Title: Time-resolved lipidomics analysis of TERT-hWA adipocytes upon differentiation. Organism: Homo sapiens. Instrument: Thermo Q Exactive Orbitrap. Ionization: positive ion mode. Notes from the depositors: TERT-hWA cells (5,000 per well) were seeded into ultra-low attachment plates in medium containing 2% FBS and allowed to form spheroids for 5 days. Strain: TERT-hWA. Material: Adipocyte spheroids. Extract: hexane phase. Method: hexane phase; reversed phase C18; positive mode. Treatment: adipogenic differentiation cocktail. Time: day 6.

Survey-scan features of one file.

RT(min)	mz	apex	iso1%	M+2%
2.42	386.2901	5.0e4	-	-
2.42	507.3307	4.8e4	-	-
2.42	414.8684	4.0e4	-	-
2.42	378.8386	3.0e4	-	-
2.42	295.1891	2.9e4	-	-
2.42	410.3480	2.7e4	-	-
2.42	454.3744	2.6e4	-	-
2.42	360.2089	2.0e4	-	-
2.47	378.2853	1.0e5	-	-
2.47	584.4378	9.7e4	-	-
2.47	323.2216	7.1e4	-	-
2.47	463.3033	6.3e4	-	-
2.47	251.1278	2.5e4	-	-
2.47	280.2484	2.3e4	-	-
2.47	330.2279	2.3e4	-	-
2.47	350.3058	2.2e4	-	-
2.47	528.7716	1.9e4	-	-
2.47	311.1468	1.7e4	-	-
2.52	305.2688	1.3e5	-	-
2.52	385.2927	5.7e4	-	-
2.52	419.3168	4.8e4	-	-
2.52	293.2477	3.9e4	-	-
2.52	820.5994	3.4e4	-	-
2.52	391.8298	2.3e4	-	-
2.52	422.8091	2.3e4	-	-
2.52	260.1497	2.0e4	-	-
2.52	292.2121	2.0e4	-	-
2.56	332.2798	2.6e5	15	-
2.56	340.2486	2.3e5	18	-
2.56	287.2220	1.8e5	15	-
2.56	397.2951	1.4e5	27	-
2.56	309.2041	1.3e5	-	-
2.56	419.2772	8.7e4	-	-
2.56	341.2666	6.6e4	-	-
2.56	353.2677	5.8e4	-	-
2.56	776.5735	5.2e4	-	-
2.56	291.2319	4.4e4	-	-
2.56	368.3162	3.9e4	-	-
2.56	294.8785	2.5e4	-	-
2.56	481.3571	2.5e4	-	-
2.56	336.2383	2.5e4	-	-
2.56	504.7846	2.3e4	-	-
2.56	394.2592	2.1e4	-	-
2.56	629.3701	1.8e4	-	-
2.61	368.2799	2.5e5	27	-
2.61	308.2222	1.5e5	-	-
2.61	540.4116	1.5e5	-	-
2.61	732.5477	8.3e4	47	-
2.61	311.2215	7.0e4	-	-
2.61	265.1801	5.6e4	-	-
2.61	350.8223	4.9e4	-	-
2.61	332.8403	3.7e4	-	-
2.61	746.5627	2.7e4	-	-
2.61	335.2792	2.4e4	-	-
2.61	366.3218	2.3e4	-	-
2.61	273.1389	2.0e4	-	-
2.65	496.3851	1.8e5	30	-
2.65	375.2508	9.5e4	-	-
2.65	356.9098	5.7e4	-	-
2.65	289.2376	5.5e4	-	-
2.65	306.2642	5.1e4	-	-
2.65	310.8511	3.1e4	-	-
2.65	273.2246	2.6e4	-	-
2.65	267.2320	2.4e4	-	-
2.65	480.7288	1.8e4	-	-
2.70	354.3006	2.2e5	24	-
2.70	360.2299	2.1e5	-	-
2.70	284.3315	2.0e5	19	-
2.70	326.2692	1.9e5	24	-
2.70	688.5214	1.2e5	47	-
2.70	352.2483	4.9e4	-	-
2.70	307.1904	4.5e4	-	-
2.70	346.8804	4.5e4	-	-
2.70	285.2427	4.3e4	-	-
2.70	482.8561	3.4e4	-	-
2.70	420.8118	2.9e4	-	-
2.74	331.2245	2.0e5	18	-
2.74	312.3627	2.0e5	24	-
2.74	644.4954	1.9e5	38	-
2.74	356.3526	5.9e4	-	-
2.74	516.3902	4.4e4	-	-
2.74	311.2948	4.3e4	-	-
2.74	302.2693	2.4e4	-	-
2.74	288.2536	2.0e4	-	-
2.74	468.3328	1.7e4	-	-
2.79	452.3586	2.4e5	22	-
2.79	414.1835	2.4e5	-	-
2.79	432.7988	3.5e4	-	-
2.79	408.2598	2.2e4	-	-
2.79	372.3113	2.1e4	-	-
2.79	313.1624	1.9e4	-	-
2.83	600.4691	2.8e5	35	-
2.83	376.2485	1.4e5	-	-
2.83	472.3642	6.3e4	-	-
2.83	482.3703	4.2e4	-	-
2.83	659.5142	3.7e4	-	-
2.83	418.3534	3.3e4	-	-
2.83	307.2250	1.9e4	-	-
2.88	331.1907	1.1e5	-	-
2.88	370.1292	3.2e4	-	-
2.92	408.3325	2.5e5	22	-
2.92	436.3641	5.9e4	-	-
2.92	428.3377	5.8e4	-	-
2.92	378.3006	4.4e4	-	-
2.92	418.8099	3.7e4	-	-
2.92	294.1700	1.7e4	-	-
2.97	388.2705	2.1e5	-	-
2.97	343.2120	1.3e5	-	-
2.97	365.1940	9.8e4	-	-
2.97	321.2425	7.6e4	-	-
2.97	412.3426	6.9e4	-	-
2.97	384.3112	5.5e4	-	-
2.97	271.0330	5.1e4	-	-
2.97	394.3175	4.0e4	-	-
2.97	385.1542	2.8e4	-	-
2.97	474.7722	2.5e4	-	-
2.97	364.1756	2.4e4	-	-
2.97	374.2542	1.9e4	-	-
2.97	390.7992	1.8e4	-	-
3.01	648.4691	7.7e4	-	-
3.01	398.2905	4.3e4	-	-
3.01	426.3226	2.7e4	-	-
3.01	394.2966	2.5e4	-	-
3.01	252.0504	2.2e4	-	-
3.01	296.8629	2.2e4	-	-
3.01	313.2361	2.1e4	-	-
3.01	556.7844	1.7e4	-	-
3.05	392.3374	7.3e4	-	-
3.05	544.3855	6.4e4	-	-
3.05	416.3016	4.7e4	-	-
3.05	344.3162	3.3e4	-	-
3.05	356.3890	3.1e4	-	-
3.05	352.2335	2.9e4	-	-
3.05	376.2336	2.4e4	-	-
3.05	304.1758	2.2e4	-	-
3.05	391.1074	1.9e4	-	-
3.10	508.1893	2.6e5	42	25
3.10	430.3169	2.3e5	-	-
3.10	604.4428	1.6e5	38	-
3.10	288.9222	1.1e5	-	-
3.10	323.2218	1.0e5	-	-
3.10	386.2906	8.7e4	-	-
3.10	464.1316	5.6e4	-	-
3.10	400.1679	3.1e4	-	-
3.14	480.1579	1.7e5	39	29
3.14	306.2430	1.4e5	-	-
3.14	466.3746	7.7e4	-	-
3.14	530.3485	4.2e4	-	-
3.14	366.2640	2.6e4	-	-
3.14	295.9569	2.5e4	-	-
3.14	321.2059	2.5e4	-	-
3.14	276.1810	2.2e4	-	-
3.14	542.7596	2.1e4	-	-
3.14	266.1965	2.0e4	-	-
3.19	500.3591	7.6e4	-	-
3.19	485.1132	4.4e4	-	-
3.19	330.2282	2.4e4	-	-
3.19	550.8442	2.3e4	-	-
3.19	432.8378	1.7e4	-	-
3.23	560.4165	2.6e5	35	-
3.23	329.2453	2.4e5	22	-
3.23	363.3107	1.5e5	-	-
3.23	463.1313	1.3e5	-	-
3.23	289.2527	9.5e4	-	-
3.23	702.5370	4.6e4	-	-
3.23	465.1282	3.1e4	-	-
3.27	320.2798	1.2e5	-	-
3.27	336.2904	9.8e4	-	-
3.27	348.3110	9.4e4	-	-
3.27	313.2140	8.0e4	-	-
3.27	273.2212	5.5e4	-	-
3.27	498.8277	3.9e4	-	-
3.27	327.3818	3.2e4	-	-
3.27	299.2584	2.9e4	-	-
3.27	255.2110	2.7e4	-	-
3.27	297.0827	2.4e4	-	-
3.27	308.2073	2.3e4	-	-
3.27	420.2604	2.2e4	-	-
3.27	330.1912	1.9e4	-	-
3.27	294.1916	1.8e4	-	-
3.32	456.3327	9.6e4	-	-
3.32	365.3461	9.6e4	-	-
3.32	422.3483	9.5e4	-	-
3.32	358.2955	9.3e4	-	-
3.32	313.2375	6.9e4	-	-
3.32	307.8571	3.5e4	-	-
3.32	442.8278	2.5e4	-	-
3.32	307.2629	2.4e4	-	-
3.32	360.2387	2.2e4	-	-
3.32	392.2654	2.2e4	-	-
3.32	392.7960	2.1e4	-	-
3.36	376.2699	8.3e4	-	-
3.36	404.3014	8.3e4	-	-
3.36	341.2667	4.8e4	-	-
3.36	352.3214	2.9e4	-	-
3.36	746.5631	2.4e4	-	-
3.36	298.2375	2.3e4	-	-
3.41	253.1802	1.3e5	-	-
3.41	432.3691	5.6e4	-	-
3.41	409.2930	4.7e4	-	-
